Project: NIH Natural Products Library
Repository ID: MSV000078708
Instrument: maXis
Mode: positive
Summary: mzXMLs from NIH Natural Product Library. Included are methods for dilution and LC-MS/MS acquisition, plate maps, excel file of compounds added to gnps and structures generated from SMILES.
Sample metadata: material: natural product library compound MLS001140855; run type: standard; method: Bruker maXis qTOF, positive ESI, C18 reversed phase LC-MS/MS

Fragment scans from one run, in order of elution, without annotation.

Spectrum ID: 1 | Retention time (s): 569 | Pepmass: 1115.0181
Ion m/z | rel_int
--- | ---
983.388 | 6
959.117 | 6
876.030 | 6
707.148 | 8
660.854 | 8
548.856 | 10
317.091 | 6
197.031 | 8
196.033 | 53
195.037 | 8
194.035 | 100
191.010 | 7
177.013 | 8
176.022 | 5
175.202 | 8
169.029 | 7
157.101 | 7
154.134 | 10
$$$$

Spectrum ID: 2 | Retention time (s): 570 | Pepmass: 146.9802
Ion m/z | rel_int
--- | ---
145.084 | 52
133.957 | 100
123.967 | 44
$$$$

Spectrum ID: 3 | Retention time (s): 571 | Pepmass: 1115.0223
Ion m/z | rel_int
--- | ---
845.538 | 9
822.524 | 9
686.574 | 9
204.033 | 7
203.013 | 8
196.077 | 8
196.033 | 47
194.036 | 100
193.106 | 8
193.082 | 8
192.019 | 14
178.024 | 8
176.025 | 8
174.005 | 7
167.020 | 7
165.006 | 7
144.107 | 7
105.968 | 8
$$$$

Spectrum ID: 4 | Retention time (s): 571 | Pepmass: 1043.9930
Ion m/z | rel_int
--- | ---
1043.979 | 17
1006.976 | 18
944.027 | 15
824.489 | 36
789.946 | 15
564.697 | 17
534.414 | 14
532.837 | 28
196.024 | 21
194.034 | 15
168.068 | 20
151.002 | 21
143.003 | 26
141.004 | 26
124.995 | 31
122.998 | 100
111.133 | 16
107.969 | 29
$$$$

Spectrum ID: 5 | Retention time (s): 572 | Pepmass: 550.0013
Ion m/z | rel_int
--- | ---
545.954 | 36
494.705 | 40
433.973 | 38
433.932 | 40
420.721 | 41
411.885 | 43
396.793 | 42
340.234 | 35
321.921 | 43
321.826 | 38
312.807 | 41
302.830 | 39
269.015 | 38
250.906 | 36
238.958 | 38
214.926 | 46
115.960 | 100
106.966 | 47
$$$$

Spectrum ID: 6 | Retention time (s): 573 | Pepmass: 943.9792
Ion m/z | rel_int
--- | ---
943.983 | 100
896.169 | 28
871.553 | 28
831.935 | 28
825.015 | 24
820.163 | 32
781.594 | 41
775.469 | 31
768.049 | 35
757.013 | 25
756.728 | 22
727.640 | 32
726.282 | 33
691.632 | 35
604.645 | 26
444.787 | 37
226.948 | 38
204.832 | 32
$$$$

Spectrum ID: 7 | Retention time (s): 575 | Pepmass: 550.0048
Ion m/z | rel_int
--- | ---
462.968 | 27
414.223 | 29
392.787 | 27
388.146 | 36
378.777 | 26
323.936 | 23
321.928 | 23
288.005 | 24
246.919 | 22
213.862 | 27
196.775 | 25
166.024 | 24
133.972 | 27
131.972 | 28
119.947 | 23
116.960 | 22
115.959 | 100
101.078 | 24
$$$$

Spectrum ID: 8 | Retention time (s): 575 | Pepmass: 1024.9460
Ion m/z | rel_int
--- | ---
1012.944 | 33
1003.946 | 53
1001.945 | 100
985.961 | 31
984.948 | 35
983.918 | 40
983.799 | 36
922.025 | 38
830.971 | 37
806.105 | 56
801.371 | 38
801.038 | 38
788.923 | 37
754.911 | 34
698.974 | 32
513.206 | 34
419.876 | 38
123.939 | 45
$$$$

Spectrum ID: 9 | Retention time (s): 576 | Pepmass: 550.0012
Ion m/z | rel_int
--- | ---
545.890 | 33
483.752 | 48
480.282 | 36
459.233 | 38
453.949 | 40
435.322 | 35
429.899 | 34
424.243 | 39
397.729 | 46
372.966 | 33
359.260 | 37
299.942 | 41
264.869 | 43
182.963 | 40
133.969 | 33
131.978 | 45
115.958 | 100
113.967 | 39
$$$$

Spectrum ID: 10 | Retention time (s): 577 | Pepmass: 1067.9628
Ion m/z | rel_int
--- | ---
1067.960 | 54
1002.925 | 50
1001.957 | 54
1001.747 | 39
883.734 | 46
856.902 | 38
786.649 | 59
559.256 | 39
554.911 | 43
176.976 | 79
174.981 | 81
166.981 | 44
164.983 | 100
147.109 | 44
136.077 | 58
132.957 | 55
128.986 | 52
105.976 | 44
$$$$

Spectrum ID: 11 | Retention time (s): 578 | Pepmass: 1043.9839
Ion m/z | rel_int
--- | ---
1014.043 | 37
945.996 | 22
922.007 | 29
850.708 | 24
783.576 | 34
749.006 | 24
652.662 | 23
563.742 | 27
435.762 | 34
166.976 | 33
153.002 | 39
149.986 | 33
148.989 | 49
140.990 | 39
138.993 | 49
133.975 | 34
124.004 | 29
122.997 | 100
$$$$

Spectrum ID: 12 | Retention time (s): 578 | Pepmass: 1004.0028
Ion m/z | rel_int
--- | ---
944.996 | 49
944.937 | 20
944.012 | 100
943.946 | 25
921.982 | 27
848.898 | 31
836.102 | 49
808.237 | 21
794.091 | 43
793.670 | 33
779.587 | 32
774.571 | 19
753.561 | 19
747.563 | 39
702.831 | 25
695.395 | 38
455.831 | 30
413.729 | 35
$$$$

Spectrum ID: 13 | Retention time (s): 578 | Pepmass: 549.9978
Ion m/z | rel_int
--- | ---
478.082 | 32
456.252 | 27
451.964 | 25
401.409 | 43
358.932 | 27
339.936 | 27
321.915 | 25
320.927 | 28
300.180 | 31
236.963 | 29
186.031 | 34
185.952 | 42
166.022 | 33
149.947 | 30
130.035 | 28
115.961 | 100
114.964 | 33
95.019 | 26
$$$$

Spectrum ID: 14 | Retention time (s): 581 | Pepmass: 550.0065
Ion m/z | rel_int
--- | ---
545.950 | 44
515.779 | 42
496.783 | 42
469.806 | 35
458.763 | 35
441.975 | 40
433.952 | 32
395.802 | 38
337.344 | 34
328.375 | 32
320.349 | 33
304.196 | 32
215.791 | 35
179.029 | 38
166.038 | 38
138.948 | 32
117.964 | 36
115.962 | 100
$$$$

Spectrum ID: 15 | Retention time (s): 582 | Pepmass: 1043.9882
Ion m/z | rel_int
--- | ---
1005.960 | 17
906.188 | 24
885.463 | 14
880.549 | 17
874.605 | 20
816.297 | 18
741.660 | 16
724.813 | 16
711.437 | 14
697.113 | 16
650.194 | 21
224.025 | 19
194.038 | 20
141.006 | 22
129.070 | 17
129.054 | 28
124.996 | 28
123.000 | 100
$$$$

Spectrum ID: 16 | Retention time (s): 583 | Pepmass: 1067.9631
Ion m/z | rel_int
--- | ---
1003.878 | 48
947.344 | 23
923.724 | 31
922.007 | 31
911.534 | 31
881.996 | 32
855.598 | 26
777.222 | 39
643.673 | 23
611.787 | 39
176.978 | 100
174.986 | 40
166.982 | 40
164.982 | 42
152.990 | 30
150.990 | 32
146.162 | 37
124.956 | 32
$$$$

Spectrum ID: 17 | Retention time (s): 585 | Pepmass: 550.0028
Ion m/z | rel_int
--- | ---
522.796 | 29
473.944 | 29
434.326 | 26
413.826 | 29
404.834 | 27
402.847 | 29
389.795 | 32
362.926 | 27
334.736 | 34
334.029 | 36
288.918 | 25
267.979 | 29
254.971 | 30
250.925 | 29
229.926 | 30
164.922 | 37
133.971 | 29
115.960 | 100
$$$$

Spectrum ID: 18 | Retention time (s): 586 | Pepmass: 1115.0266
Ion m/z | rel_int
--- | ---
937.598 | 13
920.750 | 15
724.829 | 12
573.304 | 12
425.072 | 13
202.025 | 19
197.079 | 17
197.029 | 11
196.037 | 54
195.036 | 17
194.036 | 100
180.070 | 12
178.022 | 14
173.997 | 16
164.871 | 16
139.037 | 14
137.983 | 16
114.141 | 19
$$$$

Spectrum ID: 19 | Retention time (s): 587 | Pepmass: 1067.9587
Ion m/z | rel_int
--- | ---
1049.937 | 39
1011.959 | 47
1003.935 | 40
983.906 | 32
913.626 | 60
894.929 | 32
821.531 | 43
809.499 | 34
756.931 | 40
731.564 | 38
704.642 | 62
625.663 | 38
210.078 | 41
188.106 | 50
174.979 | 100
166.981 | 47
164.982 | 60
122.964 | 52
$$$$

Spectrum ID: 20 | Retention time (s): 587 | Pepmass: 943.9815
Ion m/z | rel_int
--- | ---
943.992 | 100
889.501 | 25
783.398 | 55
761.752 | 33
724.186 | 39
723.828 | 35
718.734 | 28
621.751 | 31
620.734 | 51
594.683 | 27
586.918 | 25
563.803 | 26
545.951 | 28
426.773 | 33
367.223 | 37
172.055 | 29
158.953 | 28
134.968 | 36
$$$$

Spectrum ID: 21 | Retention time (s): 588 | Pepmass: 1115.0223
Ion m/z | rel_int
--- | ---
943.956 | 15
835.539 | 14
770.809 | 13
233.109 | 15
222.001 | 15
211.989 | 18
204.030 | 15
197.042 | 17
196.032 | 91
195.047 | 18
194.117 | 17
194.034 | 100
193.026 | 14
192.026 | 48
166.894 | 15
151.007 | 12
136.915 | 17
130.892 | 27
$$$$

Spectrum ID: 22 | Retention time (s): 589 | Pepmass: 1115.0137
Ion m/z | rel_int
--- | ---
1109.411 | 8
928.473 | 8
922.098 | 9
904.541 | 10
877.616 | 10
867.498 | 8
499.253 | 10
236.088 | 9
205.026 | 8
196.035 | 48
195.036 | 19
194.038 | 100
193.093 | 8
192.021 | 11
188.800 | 9
177.006 | 9
176.022 | 8
154.844 | 9
$$$$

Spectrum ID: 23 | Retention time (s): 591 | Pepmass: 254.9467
Ion m/z | rel_int
--- | ---
216.944 | 39
216.092 | 42
205.910 | 45
203.944 | 54
201.928 | 47
198.927 | 42
197.043 | 44
183.912 | 100
173.906 | 55
168.926 | 49
165.907 | 83
159.076 | 41
149.906 | 35
149.008 | 45
133.918 | 40
132.906 | 38
121.028 | 52
117.915 | 41
$$$$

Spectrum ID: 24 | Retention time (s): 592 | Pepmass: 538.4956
Ion m/z | rel_int
--- | ---
469.958 | 49
457.435 | 52
453.964 | 50
451.496 | 100
447.280 | 53
434.293 | 48
415.082 | 57
404.494 | 48
401.924 | 51
399.725 | 44
370.771 | 46
332.968 | 47
314.785 | 49
308.796 | 60
287.847 | 56
268.888 | 58
232.808 | 47
95.009 | 59
$$$$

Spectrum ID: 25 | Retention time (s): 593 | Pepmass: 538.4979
Ion m/z | rel_int
--- | ---
498.715 | 50
454.935 | 73
452.802 | 60
444.766 | 72
426.990 | 87
396.484 | 60
374.829 | 48
363.354 | 87
347.865 | 53
334.903 | 62
321.919 | 57
296.779 | 70
248.943 | 43
248.921 | 73
247.933 | 58
235.827 | 43
204.075 | 47
150.970 | 100
$$$$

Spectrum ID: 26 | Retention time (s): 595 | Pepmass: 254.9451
Ion m/z | rel_int
--- | ---
234.952 | 38
216.935 | 32
202.936 | 29
198.939 | 32
185.923 | 35
183.914 | 100
181.094 | 38
179.901 | 33
177.914 | 40
167.921 | 32
167.895 | 46
165.903 | 35
161.196 | 36
150.919 | 32
149.904 | 32
130.906 | 32
123.000 | 31
97.969 | 25
$$$$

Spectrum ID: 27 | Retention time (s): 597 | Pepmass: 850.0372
Ion m/z | rel_int
--- | ---
809.010 | 43
807.991 | 100
796.083 | 26
706.688 | 29
655.986 | 25
652.021 | 35
621.706 | 26
583.990 | 39
569.883 | 32
543.771 | 46
529.713 | 25
523.742 | 22
522.222 | 43
483.839 | 31
452.751 | 37
451.896 | 45
245.943 | 37
177.990 | 25
$$$$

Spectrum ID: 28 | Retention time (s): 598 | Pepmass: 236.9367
Ion m/z | rel_int
--- | ---
233.878 | 48
213.929 | 32
207.911 | 39
179.165 | 9
178.923 | 100
170.929 | 40
160.941 | 57
136.917 | 34
121.951 | 36
112.992 | 38
$$$$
